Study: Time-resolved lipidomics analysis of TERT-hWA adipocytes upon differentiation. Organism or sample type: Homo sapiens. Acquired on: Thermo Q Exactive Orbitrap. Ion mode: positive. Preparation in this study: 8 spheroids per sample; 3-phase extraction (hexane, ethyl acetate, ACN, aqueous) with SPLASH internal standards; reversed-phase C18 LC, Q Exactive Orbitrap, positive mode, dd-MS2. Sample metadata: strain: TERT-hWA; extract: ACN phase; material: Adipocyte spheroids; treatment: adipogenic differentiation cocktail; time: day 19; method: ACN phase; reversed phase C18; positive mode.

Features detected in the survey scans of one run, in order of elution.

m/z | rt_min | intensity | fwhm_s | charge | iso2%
340.7936 | 1.22 | 9.0e4 | 30 | - | -
334.2953 | 1.22 | 7.6e4 | 16 | - | -
398.7525 | 1.22 | 7.2e4 | 22 | - | -
342.2277 | 1.22 | 6.9e4 | 19 | - | -
340.2488 | 1.22 | 6.8e4 | 30 | - | -
364.2332 | 1.22 | 6.5e4 | 8 | - | -
408.7814 | 1.22 | 5.3e4 | 27 | - | -
295.2269 | 1.22 | 4.9e4 | 86 | - | -
263.2009 | 1.22 | 3.6e4 | 22 | - | -
336.2382 | 1.22 | 3.5e4 | 24 | - | -
308.2223 | 1.22 | 3.4e4 | 30 | - | -
382.2959 | 1.22 | 3.4e4 | 22 | - | -
376.2699 | 1.22 | 2.8e4 | 19 | - | -
475.2929 | 1.27 | 1.6e5 | 11 | - | -
338.7967 | 1.27 | 1.0e5 | 30 | - | -
282.8351 | 1.27 | 8.8e4 | 49 | - | -
329.2090 | 1.27 | 7.4e4 | 30 | - | -
270.2432 | 1.27 | 5.8e4 | 22 | - | -
257.2114 | 1.27 | 5.4e4 | 16 | - | -
406.7843 | 1.27 | 4.8e4 | 33 | - | -
276.1195 | 1.27 | 4.8e4 | 527 | - | -
332.2435 | 1.27 | 4.2e4 | 30 | - | -
326.2691 | 1.27 | 4.0e4 | 32 | - | -
261.1853 | 1.27 | 3.1e4 | 11 | - | -
257.0997 | 1.31 | 9.9e4 | 8 | - | -
285.1851 | 1.31 | 9.8e4 | 11 | - | -
294.2410 | 1.31 | 9.4e4 | 16 | - | -
365.2783 | 1.31 | 8.7e4 | 11 | - | -
328.2484 | 1.31 | 6.3e4 | 30 | - | -
254.2482 | 1.31 | 5.6e4 | 19 | - | -
283.2266 | 1.31 | 5.1e4 | 40 | - | -
400.7496 | 1.31 | 3.5e4 | 22 | - | -
317.3167 | 1.31 | 3.3e4 | 32 | - | -
386.2910 | 1.31 | 3.3e4 | 32 | - | -
388.3064 | 1.31 | 2.6e4 | 30 | - | -
466.7409 | 1.31 | 2.3e4 | 24 | - | -
325.2000 | 1.36 | 1.3e5 | 16 | - | -
565.3543 | 1.36 | 1.2e5 | 11 | 2 | -
370.2592 | 1.36 | 8.9e4 | 16 | - | -
350.2693 | 1.36 | 7.2e4 | 32 | - | -
323.2205 | 1.36 | 6.5e4 | 33 | - | -
305.2109 | 1.36 | 5.9e4 | 33 | - | -
266.2118 | 1.36 | 3.6e4 | 22 | - | -
370.2957 | 1.36 | 3.2e4 | 43 | - | -
332.2800 | 1.40 | 1.9e5 | 14 | - | -
352.2851 | 1.40 | 1.3e5 | 22 | 1 | -
543.3414 | 1.40 | 1.2e5 | 11 | - | -
343.1321 | 1.40 | 1.1e5 | 11 | - | -
521.3281 | 1.40 | 1.0e5 | 11 | - | -
337.2356 | 1.40 | 8.7e4 | 16 | - | -
356.2434 | 1.40 | 7.8e4 | 27 | - | -
368.2801 | 1.40 | 7.6e4 | 22 | - | -
376.3065 | 1.40 | 6.2e4 | 11 | - | -
307.2267 | 1.40 | 5.5e4 | 27 | - | -
350.8224 | 1.40 | 4.6e4 | 142 | - | -
345.2402 | 1.40 | 4.2e4 | 46 | - | -
374.2542 | 1.40 | 2.8e4 | 19 | - | -
336.8520 | 1.40 | 2.3e4 | 38 | - | -
280.0973 | 1.40 | 2.2e4 | 27 | - | -
499.3150 | 1.45 | 1.0e5 | 11 | - | -
287.2008 | 1.45 | 8.7e4 | 22 | - | -
293.2102 | 1.45 | 8.1e4 | 40 | - | -
332.2589 | 1.45 | 6.9e4 | 13 | - | -
477.3018 | 1.45 | 6.6e4 | 11 | - | -
253.1625 | 1.45 | 4.8e4 | 8 | - | -
358.2955 | 1.45 | 4.3e4 | 83 | - | -
346.2957 | 1.45 | 3.6e4 | 35 | - | -
488.7988 | 1.45 | 2.0e4 | 24 | - | -
466.2938 | 1.49 | 1.3e5 | 14 | - | -
316.2851 | 1.49 | 6.9e4 | 33 | - | -
366.3010 | 1.49 | 3.2e4 | 38 | - | -
277.2164 | 1.49 | 2.9e4 | 86 | - | -
422.7699 | 1.49 | 2.8e4 | 70 | - | -
336.2535 | 1.49 | 2.8e4 | 16 | - | -
474.7728 | 1.49 | 2.0e4 | 13 | - | -
360.1811 | 1.54 | 1.8e5 | 11 | - | -
365.1365 | 1.54 | 1.5e5 | 11 | - | -
277.1802 | 1.54 | 1.1e5 | 11 | - | -
348.8256 | 1.54 | 6.0e4 | 353 | - | -
271.1156 | 1.54 | 5.6e4 | 11 | - | -
291.1948 | 1.54 | 5.4e4 | 41 | - | -
364.2848 | 1.54 | 4.7e4 | 16 | - | -
404.8398 | 1.54 | 2.0e4 | 16 | - | -
290.1350 | 1.54 | 1.6e4 | 16 | - | -
307.1886 | 1.58 | 1.3e5 | 16 | - | -
339.2171 | 1.58 | 1.1e5 | 13 | - | -
384.2752 | 1.58 | 1.1e5 | 22 | - | -
330.2642 | 1.58 | 7.0e4 | 43 | - | -
327.1573 | 1.58 | 6.2e4 | 8 | - | -
271.1908 | 1.58 | 5.5e4 | 11 | - | -
337.2007 | 1.58 | 3.9e4 | 22 | - | -
390.3221 | 1.58 | 2.7e4 | 27 | - | -
358.3431 | 1.63 | 1.9e5 | 8 | - | -
310.2745 | 1.63 | 1.5e5 | 8 | - | -
294.2429 | 1.63 | 1.1e5 | 13 | - | -
277.1627 | 1.63 | 2.2e4 | 13 | - | -
425.1354 | 1.67 | 1.2e5 | 13 | - | -
369.3480 | 1.67 | 1.1e5 | 8 | - | -
415.1065 | 1.67 | 1.1e5 | 13 | - | -
477.0973 | 1.67 | 1.0e5 | 13 | - | -
